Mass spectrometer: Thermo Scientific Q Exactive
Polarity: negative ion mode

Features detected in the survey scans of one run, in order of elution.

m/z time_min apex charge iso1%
234.976 9.77 3.8e5 - -
130.040 9.78 7.3e5 1 5
218.006 9.80 5.0e5 - -
203.023 9.80 2.3e5 - -
201.026 9.82 1.5e6 - -
143.021 9.82 2.7e5 - -
125.900 9.86 3.6e5 - -
130.041 9.87 4.1e5 - -
142.020 9.88 1.4e6 1 2
130.135 9.88 4.6e5 - -
140.964 9.88 4.3e5 - -
141.071 9.89 4.2e5 - -
360.072 9.91 4.7e5 1 13
174.992 9.92 1.5e6 - -
337.045 9.93 1.8e6 1 10
231.124 9.94 4.7e5 1 16
199.969 9.94 2.9e5 - -
319.095 9.94 2.4e5 - -
322.069 9.95 6.8e5 1 10
132.982 9.95 5.9e5 - -
201.113 9.97 7.8e5 1 11
259.074 9.97 4.6e5 - -
243.124 9.97 2.6e5 - -
299.092 9.97 2.2e5 - -
196.062 9.98 1.0e6 1 11
213.041 9.98 5.6e5 1 11
142.996 9.98 4.5e5 - -
90.971 9.98 3.5e5 - -
187.072 9.98 3.1e5 - -
199.098 9.98 3.0e5 - -
116.035 9.98 2.7e5 - -
217.108 9.98 1.3e6 1 11
227.056 9.98 5.6e5 - -
243.087 9.98 4.4e5 - -
221.046 9.98 3.5e5 - -
215.093 9.99 9.8e5 - -
229.072 9.99 6.4e5 1 11
259.119 9.99 4.6e5 - -
247.119 9.99 3.6e5 - -
287.114 9.99 3.5e5 - -
271.083 9.99 3.3e5 - -
197.082 9.99 3.2e5 - -
231.099 9.99 3.0e5 - -
125.024 9.99 2.7e5 - -
289.093 9.99 2.6e5 - -
271.119 9.99 2.4e5 - -
169.087 9.99 2.4e5 - -
187.098 9.99 1.6e6 1 10
243.051 9.99 5.6e5 1 14
157.014 9.99 5.4e5 - -
99.045 9.99 5.2e5 - -
229.108 9.99 5.1e5 - -
221.067 9.99 4.3e5 - -
257.067 9.99 4.3e5 - -
245.067 9.99 4.3e5 - -
143.035 9.99 3.2e5 - -
197.009 9.99 3.2e5 - -
241.072 9.99 2.8e5 - -
261.098 9.99 2.3e5 - -
171.066 10.00 1.4e6 1 9
216.099 10.00 1.1e6 1 10
127.077 10.00 1.0e6 - -
215.056 10.00 1.0e6 - -
153.019 10.00 4.8e5 - -
245.103 10.00 4.8e5 - -
275.078 10.00 3.9e5 - -
105.019 10.00 3.7e5 - -
257.103 10.00 3.5e5 - -
233.103 10.00 3.2e5 - -
219.088 10.00 3.2e5 - -
290.071 10.00 3.1e5 1 20
203.093 10.00 3.1e5 - -
108.029 10.00 2.7e5 - -
187.025 10.00 1.6e6 - -
265.083 10.00 1.3e6 1 13
173.057 10.00 4.0e5 - -
100.986 10.00 2.9e5 - -
231.088 10.01 1.3e6 1 11
159.030 10.01 1.3e6 - -
304.061 10.01 1.2e6 - -
203.056 10.01 1.1e6 1 10
201.077 10.01 1.1e6 1 10
189.077 10.01 9.1e5 1 10
259.082 10.01 6.7e5 - -
213.077 10.01 6.5e5 - -
254.982 10.01 4.9e5 - -
199.061 10.01 4.7e5 - -
185.082 10.01 4.2e5 - -
247.082 10.01 3.0e5 - -
181.014 10.01 2.9e5 - -
219.051 10.01 2.8e5 - -
200.020 10.01 2.5e5 - -
247.032 10.01 2.4e5 - -
196.073 10.01 2.3e5 - -
217.072 10.01 1.4e6 1 11
273.098 10.01 1.3e6 - -
157.051 10.01 9.3e5 - -
127.040 10.01 5.2e5 - -
147.021 10.01 4.4e5 - -
72.993 10.01 3.8e5 - -
303.109 10.01 3.7e5 1 18
320.056 10.01 3.4e5 - -
152.986 10.02 8.7e5 - -
279.095 10.02 2.4e5 - -
224.024 10.03 1.6e6 - -
217.035 10.03 8.8e5 - -
362.103 10.03 7.6e5 1 15
231.051 10.03 4.9e5 - -
106.041 10.03 4.2e5 - -
228.088 10.03 3.4e5 - -
233.067 10.03 2.7e5 - -
180.143 10.04 3.7e5 - -
178.072 10.04 2.7e5 - -
115.077 10.05 8.3e5 - -
179.989 10.05 3.8e5 - -
246.047 10.05 3.1e5 - -
102.056 10.05 2.2e5 - -
297.146 10.07 5.0e5 1 17
205.072 10.07 4.8e5 - -
220.029 10.07 4.3e5 - -
103.031 10.07 7.4e5 - -
130.040 10.08 3.2e5 - -
94.030 10.08 2.4e5 - -
144.959 10.09 4.7e5 1 10
179.991 10.09 4.6e5 1 12
145.069 10.09 3.5e5 - -
180.142 10.09 3.3e5 - -
360.087 10.09 3.1e5 - -
104.035 10.11 4.4e5 - -
106.041 10.11 3.3e5 - -
113.061 10.11 4.8e5 - -
130.041 10.11 3.0e5 - -
166.996 10.12 6.5e5 1 11
130.135 10.13 3.2e5 - -
117.010 10.13 4.1e5 - -
175.025 10.14 2.8e5 - -
179.038 10.15 7.4e5 - -
229.992 10.15 8.6e5 - -
144.958 10.15 4.5e5 1 11
125.900 10.15 2.9e5 - -
117.010 10.16 5.3e5 - -
71.014 10.16 3.9e5 - -
145.071 10.16 3.2e5 - -
175.061 10.17 1.1e6 - -
181.064 10.18 2.9e5 - -
106.041 10.19 6.3e5 - -
93.035 10.19 3.0e5 - -
253.086 10.20 8.5e5 1 13
202.049 10.20 7.4e5 1 11
119.050 10.20 4.2e5 - -
383.123 10.20 3.5e5 1 24
361.141 10.20 3.1e5 1 22
262.070 10.20 1.7e6 1 13
163.040 10.21 6.2e5 1 12
249.022 10.22 8.5e5 1 7
206.010 10.22 4.7e5 - -
276.055 10.22 3.3e5 - -
164.000 10.22 2.2e5 - -
327.063 10.22 5.7e5 1 13
79.957 10.22 4.9e5 - -
125.007 10.22 3.7e5 - -
271.004 10.24 1.1e6 - -
179.991 10.24 7.8e5 - -
181.966 10.24 2.4e5 - -
208.985 10.24 1.6e6 - -
180.145 10.24 7.2e5 - -
116.033 10.24 4.1e5 - -
302.045 10.24 3.3e5 - -
103.031 10.24 3.1e5 - -
187.061 10.25 9.3e5 - -
180.160 10.25 2.3e5 - -
179.989 10.26 6.7e5 - -
87.045 10.27 7.0e5 - -
179.038 10.28 6.9e5 - -
106.041 10.28 5.2e5 - -
130.040 10.28 3.0e5 - -
116.032 10.28 8.2e5 - -
301.130 10.29 2.9e5 - -
116.111 10.30 8.8e5 - -
179.038 10.30 7.3e5 - -
238.025 10.30 2.6e5 - -
179.991 10.31 3.7e5 - -
265.044 10.31 2.9e5 - -
130.136 10.33 2.3e5 - -
235.954 10.33 2.2e5 - -
116.119 10.35 3.6e5 - -
118.014 10.36 9.2e5 - -
179.038 10.36 7.2e5 - -
119.017 10.37 9.7e5 - -
119.017 10.39 9.6e5 - -
179.038 10.40 7.6e5 - -
357.109 10.40 6.3e5 1 21
148.044 10.41 1.3e6 - -
116.033 10.41 1.3e6 1 7
130.041 10.41 2.3e5 - -
119.017 10.42 9.6e5 - -
259.130 10.42 4.5e5 1 15
116.032 10.44 1.5e6 - -
85.029 10.44 3.5e5 - -
116.111 10.44 1.6e6 - -
114.936 10.44 2.7e5 - -
129.056 10.45 7.8e5 - -
116.023 10.45 5.3e5 - -
119.017 10.46 1.0e6 - -
116.120 10.46 5.1e5 1 6
130.040 10.47 2.2e5 - -
96.970 10.48 9.9e5 - -
106.041 10.49 5.4e5 - -
99.045 10.50 1.2e6 - -
87.009 10.50 5.3e5 - -
119.947 10.50 2.3e5 - -
114.936 10.51 2.7e5 - -
290.088 10.51 2.5e5 - -
116.023 10.52 5.3e5 - -
115.077 10.52 4.4e5 - -
76.970 10.52 2.5e5 - -
106.041 10.53 4.2e5 - -
116.111 10.54 1.6e6 1 6
101.061 10.54 6.6e5 1 8
87.009 10.54 4.4e5 - -
116.119 10.54 6.8e5 1 6
115.077 10.54 5.5e5 - -
87.009 10.56 4.5e5 - -
114.937 10.56 3.0e5 - -
119.017 10.57 1.1e6 - -
179.038 10.57 8.2e5 - -
189.040 10.57 6.1e5 1 8
111.009 10.57 4.9e5 1 5
125.900 10.58 3.7e5 - -
87.009 10.59 4.6e5 - -
212.060 10.59 4.6e5 - -
172.958 10.59 2.7e5 - -
255.133 10.59 2.3e5 - -
119.017 10.61 1.1e6 - -
123.902 10.61 1.1e6 - -
117.069 10.61 5.6e5 - -
200.054 10.61 2.8e5 - -
156.064 10.63 6.1e5 - -
119.017 10.64 1.1e6 - -
101.024 10.64 5.9e5 - -
125.900 10.64 3.8e5 - -
114.937 10.64 2.7e5 - -
376.066 10.64 2.2e5 - -
116.119 10.66 6.4e5 - -
181.009 10.66 4.3e5 - -
95.980 10.67 2.4e5 - -
119.017 10.67 1.0e6 - -
115.077 10.67 5.4e5 - -
106.041 10.67 4.0e5 - -
126.905 10.68 6.9e5 - -
87.009 10.68 5.0e5 - -
114.936 10.68 2.6e5 - -
179.038 10.68 8.0e5 1 8
119.017 10.71 1.0e6 - -
201.077 10.72 3.0e5 1 16
115.077 10.72 5.2e5 - -
136.892 10.73 2.4e5 - -
119.017 10.75 9.6e5 - -
116.112 10.76 1.5e6 1 6
179.038 10.76 7.8e5 - -
134.895 10.77 6.5e5 - -
113.025 10.77 2.9e5 - -
114.936 10.78 3.1e5 - -
86.000 10.78 1.2e6 - -
116.031 10.79 1.3e6 - -
87.045 10.79 1.1e6 - -
132.038 10.80 7.6e5 1 4
125.900 10.80 3.8e5 - -
116.120 10.81 3.9e5 - -
116.112 10.82 9.7e5 - -
173.009 10.82 9.0e5 - -
119.017 10.82 8.6e5 - -
106.041 10.82 6.4e5 - -
273.053 10.82 3.4e5 - -
83.025 10.82 2.8e5 - -
116.032 10.83 1.1e6 - -
202.072 10.84 3.2e5 - -
252.074 10.84 3.6e5 - -
437.154 10.84 2.3e5 - -
116.110 10.85 5.9e5 - -
119.026 10.87 2.4e5 - -
116.112 10.90 8.0e5 1 6
116.031 10.90 5.1e5 - -
189.077 10.90 3.0e5 - -
117.038 10.90 2.6e5 - -
106.041 10.91 6.7e5 - -
184.997 10.92 4.0e5 - -
116.120 10.92 2.2e5 - -
173.045 10.93 5.2e5 - -
117.038 10.93 3.1e5 - -
253.086 10.93 2.7e5 - -
116.973 10.95 3.0e5 - -
119.026 10.95 6.4e5 1 7
175.047 10.96 2.7e5 - -
116.112 10.96 6.4e5 - -
103.040 10.97 2.4e5 - -
302.155 10.98 1.4e6 - -
117.038 11.00 4.3e5 - -
87.009 11.00 5.0e5 - -
185.158 11.02 7.9e5 - -
125.900 11.02 3.9e5 - -
221.159 11.02 2.5e5 - -
119.017 11.04 7.6e5 - -
167.997 11.04 2.2e5 - -
115.077 11.05 5.8e5 - -
106.041 11.06 6.6e5 - -
75.009 11.07 7.9e5 - -
91.031 11.07 5.7e5 - -
87.009 11.07 5.2e5 - -
184.979 11.08 2.8e5 - -
135.030 11.08 4.6e5 - -
245.223 11.08 3.9e5 - -
212.093 11.08 3.7e5 - -
381.135 11.08 3.2e5 - -
184.997 11.09 1.0e6 - -
185.159 11.09 8.0e5 - -
131.091 11.09 7.4e5 - -
116.032 11.09 3.8e5 - -
220.949 11.09 3.2e5 - -
125.900 11.09 3.4e5 - -
185.174 11.09 2.6e5 - -
103.040 11.09 2.5e5 - -
92.006 11.09 2.5e5 - -
194.963 11.09 2.2e5 - -
145.030 11.10 3.4e5 - -
184.994 11.11 8.4e5 - -
100.031 11.11 7.0e5 - -
244.972 11.11 4.0e5 - -
220.946 11.11 2.5e5 - -
75.009 11.11 7.7e5 - -
115.076 11.12 5.4e5 - -
91.031 11.12 7.4e5 - -
125.900 11.12 3.8e5 - -
92.063 11.12 2.8e5 - -
196.054 11.14 1.5e6 - -
116.973 11.14 3.6e5 - -
125.900 11.14 3.6e5 - -
184.998 11.15 1.1e6 - -
244.978 11.15 5.2e5 - -
75.000 11.15 5.1e5 - -
185.171 11.15 3.9e5 - -
223.056 11.15 3.8e5 - -
220.951 11.15 3.3e5 - -
92.007 11.15 2.6e5 - -
247.950 11.15 2.2e5 - -
86.000 11.15 9.1e5 - -
119.017 11.15 7.6e5 - -
119.026 11.15 2.7e5 - -
199.065 11.16 3.5e5 - -
200.068 11.16 8.3e5 - -
91.031 11.16 8.1e5 - -
75.009 11.16 7.6e5 - -
101.024 11.16 5.1e5 - -
125.900 11.16 3.4e5 - -
116.112 11.16 3.1e5 - -
87.027 11.16 2.7e5 - -
198.061 11.17 1.7e6 - -
126.905 11.18 4.6e5 - -
248.196 11.18 2.8e5 - -
197.058 11.18 2.7e5 - -
165.040 11.18 1.0e6 1 4
184.980 11.18 4.5e5 - -
244.951 11.18 2.2e5 - -
100.031 11.19 8.9e5 - -
91.031 11.19 8.7e5 - -
125.900 11.20 3.4e5 - -
273.053 11.20 4.5e5 - -
316.171 11.20 2.6e5 - -
116.031 11.20 2.6e5 - -
184.995 11.21 1.5e6 - -
92.006 11.21 3.7e5 - -
119.026 11.21 3.1e5 - -
86.000 11.21 8.5e5 - -
185.172 11.21 4.6e5 - -
194.963 11.21 2.3e5 - -
73.029 11.22 1.1e6 - -
116.032 11.22 2.6e5 - -
116.112 11.22 2.5e5 - -
91.031 11.22 8.9e5 - -
75.009 11.22 8.0e5 - -
244.978 11.22 5.9e5 - -
187.061 11.22 2.6e5 - -
459.136 11.22 2.5e5 - -
207.081 11.22 2.5e5 - -
185.156 11.23 1.6e6 - -
437.154 11.23 1.1e6 - -
245.219 11.23 8.5e5 - -
75.000 11.23 6.6e5 - -
366.150 11.23 4.7e5 - -
221.157 11.23 4.1e5 - -
92.062 11.23 3.7e5 - -
392.150 11.23 2.5e5 - -
118.082 11.23 2.2e5 - -
74.044 11.23 2.2e5 - -
100.031 11.24 1.0e6 - -
389.121 11.24 7.0e5 - -
125.900 11.24 3.8e5 - -
117.929 11.24 2.6e5 - -
119.026 11.24 4.1e5 - -
92.006 11.24 3.7e5 - -
